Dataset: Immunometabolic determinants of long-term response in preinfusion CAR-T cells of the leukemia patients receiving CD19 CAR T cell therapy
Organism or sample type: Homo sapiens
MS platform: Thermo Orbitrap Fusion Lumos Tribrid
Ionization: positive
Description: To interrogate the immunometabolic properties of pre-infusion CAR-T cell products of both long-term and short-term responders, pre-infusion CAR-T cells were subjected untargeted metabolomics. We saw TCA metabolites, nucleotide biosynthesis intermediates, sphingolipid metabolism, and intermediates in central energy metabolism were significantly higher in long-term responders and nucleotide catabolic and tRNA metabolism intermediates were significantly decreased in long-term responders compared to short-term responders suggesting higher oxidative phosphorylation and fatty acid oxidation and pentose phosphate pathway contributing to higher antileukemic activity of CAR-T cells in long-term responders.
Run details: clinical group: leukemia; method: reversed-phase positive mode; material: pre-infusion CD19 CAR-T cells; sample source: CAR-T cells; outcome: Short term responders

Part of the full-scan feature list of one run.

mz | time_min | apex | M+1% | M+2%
288.253 | 7.29 | 1.9e5 | - | -
272.258 | 7.31 | 4.1e5 | - | -
254.248 | 7.31 | 1.7e5 | - | -
200.237 | 7.33 | 5.0e5 | 15 | -
288.290 | 7.35 | 2.0e5 | - | -
242.284 | 7.35 | 1.7e5 | - | -
339.178 | 7.36 | 1.9e5 | - | -
297.186 | 7.38 | 1.3e6 | - | -
192.138 | 7.38 | 2.2e5 | - | -
131.118 | 7.40 | 5.6e5 | - | -
124.087 | 7.40 | 2.4e5 | - | -
214.253 | 7.41 | 4.1e5 | 16 | -
193.159 | 7.41 | 1.6e5 | - | -
122.096 | 7.42 | 1.5e6 | - | -
250.178 | 7.42 | 7.6e5 | - | -
372.243 | 7.42 | 3.6e5 | 26 | -
298.189 | 7.43 | 2.0e5 | - | -
211.169 | 7.43 | 1.5e5 | - | -
288.290 | 7.44 | 2.6e5 | - | -
269.211 | 7.46 | 5.0e5 | - | -
309.204 | 7.47 | 5.0e5 | 16 | -
227.146 | 7.47 | 4.0e5 | - | -
343.188 | 7.47 | 3.9e5 | - | -
230.248 | 7.47 | 3.0e5 | - | -
300.207 | 7.47 | 2.5e5 | - | -
116.053 | 7.48 | 9.2e5 | - | -
139.988 | 7.48 | 4.3e5 | - | -
237.167 | 7.48 | 4.0e5 | - | -
282.196 | 7.48 | 4.0e5 | - | -
251.201 | 7.48 | 2.5e5 | 18 | -
399.236 | 7.50 | 1.9e5 | - | -
271.190 | 7.50 | 1.7e5 | - | -
113.964 | 7.51 | 6.9e5 | - | -
111.020 | 7.51 | 4.4e5 | - | -
321.186 | 7.51 | 4.3e5 | 22 | -
343.296 | 7.51 | 3.4e5 | 21 | -
240.232 | 7.51 | 1.7e5 | - | -
264.186 | 7.52 | 1.6e5 | - | -
159.084 | 7.52 | 1.5e5 | - | -
316.176 | 7.52 | 1.5e5 | - | -
141.959 | 7.53 | 4.3e5 | - | -
318.191 | 7.54 | 2.3e5 | - | -
346.223 | 7.54 | 1.9e5 | - | -
123.055 | 7.55 | 8.7e5 | - | -
223.064 | 7.55 | 5.0e5 | - | -
225.196 | 7.55 | 3.5e5 | - | -
255.161 | 7.55 | 2.2e5 | - | -
113.964 | 7.56 | 7.5e5 | - | -
254.212 | 7.56 | 1.5e5 | - | -
116.053 | 7.57 | 9.2e5 | - | -
253.180 | 7.57 | 2.6e5 | - | -
263.183 | 7.58 | 1.1e6 | - | -
139.988 | 7.59 | 5.0e5 | - | -
225.149 | 7.60 | 1.9e5 | - | -
288.253 | 7.61 | 1.8e5 | - | -
123.055 | 7.62 | 8.5e5 | - | -
118.086 | 7.63 | 1.5e6 | - | -
251.183 | 7.64 | 9.7e5 | 14 | -
309.186 | 7.64 | 6.1e5 | - | -
257.174 | 7.64 | 4.7e5 | - | -
606.349 | 7.64 | 2.0e5 | - | -
111.020 | 7.65 | 5.3e5 | - | -
123.055 | 7.66 | 8.6e5 | - | -
302.306 | 7.67 | 8.8e5 | 19 | -
267.123 | 7.67 | 4.0e5 | - | -
425.136 | 7.67 | 3.6e5 | - | -
172.169 | 7.67 | 3.0e5 | - | -
281.102 | 7.67 | 1.5e5 | - | -
432.238 | 7.68 | 7.8e5 | 25 | -
139.988 | 7.68 | 6.4e5 | - | -
105.070 | 7.68 | 4.1e5 | - | -
445.234 | 7.68 | 3.5e5 | - | -
121.065 | 7.68 | 2.5e5 | - | -
460.270 | 7.68 | 2.4e5 | 40 | -
369.170 | 7.68 | 2.0e5 | - | -
418.223 | 7.68 | 1.7e5 | - | -
430.223 | 7.68 | 1.5e5 | - | -
113.964 | 7.69 | 9.3e5 | - | -
258.279 | 7.69 | 2.9e5 | - | -
411.272 | 7.69 | 1.6e5 | - | -
318.301 | 7.70 | 1.6e5 | - | -
415.212 | 7.71 | 7.7e5 | 29 | -
437.194 | 7.71 | 5.0e5 | 29 | -
139.988 | 7.72 | 6.4e5 | - | -
273.188 | 7.72 | 6.3e5 | - | -
163.148 | 7.72 | 2.8e5 | - | -
265.104 | 7.73 | 3.4e5 | - | -
470.259 | 7.74 | 3.0e5 | 37 | -
307.188 | 7.75 | 2.5e5 | - | -
269.211 | 7.75 | 2.1e5 | - | -
367.230 | 7.75 | 1.8e5 | - | -
267.196 | 7.76 | 4.6e5 | 16 | -
226.123 | 7.77 | 7.9e5 | 18 | -
309.205 | 7.77 | 1.7e5 | - | -
178.283 | 7.78 | 3.2e5 | - | -
113.964 | 7.78 | 9.8e5 | - | -
111.020 | 7.78 | 6.9e5 | - | -
139.988 | 7.78 | 6.9e5 | - | -
272.259 | 7.78 | 1.9e5 | - | -
620.365 | 7.79 | 5.1e5 | 33 | -
